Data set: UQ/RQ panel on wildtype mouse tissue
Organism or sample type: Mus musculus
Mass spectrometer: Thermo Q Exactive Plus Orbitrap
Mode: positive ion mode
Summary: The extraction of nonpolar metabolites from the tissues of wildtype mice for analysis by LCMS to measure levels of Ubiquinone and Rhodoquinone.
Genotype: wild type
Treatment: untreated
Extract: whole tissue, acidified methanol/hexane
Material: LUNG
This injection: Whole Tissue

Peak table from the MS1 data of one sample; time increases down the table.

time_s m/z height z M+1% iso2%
330 675.492 1.3e4 - - -
331 601.515 3.6e4 - - -
331 908.693 3.0e4 - - -
331 953.706 2.4e4 - - -
331 686.202 1.4e4 - - -
332 876.792 3.0e4 - - -
332 821.666 2.4e4 1 70 -
332 879.608 2.2e4 - - -
332 834.575 2.1e4 - - -
332 660.498 1.6e4 - - -
332 717.435 1.5e4 - - -
332 875.767 1.4e4 - - -
332 668.618 1.3e4 1 44 -
332 796.657 3.8e4 - - -
332 833.583 3.6e4 - - -
332 811.628 2.9e4 - - -
332 814.651 2.3e4 - - -
333 790.701 2.6e4 1 51 -
333 642.510 1.9e4 - - -
333 851.752 1.6e4 - - -
333 848.672 3.0e4 - - -
333 850.762 2.7e4 - - -
333 976.732 2.4e4 - - -
333 714.438 1.7e4 - - -
334 975.744 3.7e4 - - -
334 934.685 3.2e4 - - -
334 931.670 3.1e4 - - -
334 757.453 2.6e4 - - -
334 770.621 2.4e4 - - -
334 764.676 2.4e4 1 60 -
334 801.610 2.4e4 - - -
334 622.654 2.3e4 1 45 -
334 810.563 1.8e4 - - -
334 793.564 1.8e4 - - -
334 788.630 1.5e4 - - -
334 995.679 1.4e4 - - -
334 622.417 1.3e4 - - -
335 908.676 3.0e4 - - -
335 879.587 2.9e4 - - -
335 775.439 2.6e4 - - -
335 693.458 2.4e4 - - -
335 759.592 2.4e4 - - -
335 683.381 2.4e4 - - -
335 858.653 2.4e4 - - -
335 952.729 2.1e4 - - -
335 959.700 2.1e4 1 63 -
335 877.740 2.0e4 - - -
335 738.515 1.6e4 - - -
335 954.718 1.5e4 - - -
335 648.461 1.4e4 - - -
335 744.574 1.3e4 - - -
335 610.604 3.5e4 1 48 -
335 882.671 3.0e4 - - -
335 760.587 2.3e4 - - -
335 857.637 2.2e4 - - -
335 801.596 1.8e4 - - -
335 856.659 1.8e4 - - -
336 791.547 3.2e4 - - -
336 834.733 3.0e4 - - -
336 855.645 2.6e4 - - -
336 905.652 2.5e4 - - -
336 753.494 2.2e4 1 33 -
336 647.654 1.9e4 - - -
336 774.574 1.5e4 - - -
336 861.711 1.4e4 - - -
336 830.641 1.3e4 - - -
336 688.521 2.4e4 - - -
336 704.517 1.7e4 - - -
336 840.646 1.6e4 - - -
336 829.623 1.4e4 - - -
337 953.722 2.6e4 - - -
337 835.724 1.6e4 - - -
337 675.508 1.5e4 - - -
337 666.455 1.4e4 - - -
337 765.522 1.4e4 - - -
337 808.704 1.3e4 - - -
338 646.646 3.9e4 - - -
338 647.481 3.0e4 - - -
338 814.662 2.3e4 - - -
338 840.769 2.0e4 - - -
338 857.758 1.9e4 - - -
338 733.555 1.4e4 - - -
338 848.654 1.4e4 - - -
338 875.769 1.3e4 - - -
338 803.596 1.3e4 - - -
338 678.703 1.3e4 - - -
338 606.539 2.6e4 1 42 -
338 615.486 1.8e4 - - -
338 723.504 1.7e4 - - -
338 859.683 1.4e4 - - -
339 617.503 1.7e4 - - -
339 637.395 1.6e4 - - -
339 863.774 1.7e4 - - -
339 710.503 1.4e4 - - -
340 928.712 3.0e4 - - -
340 972.806 2.4e4 - - -
340 993.717 2.2e4 - - -
340 605.526 2.1e4 - - -
340 796.538 2.1e4 - - -
340 775.433 2.0e4 - - -
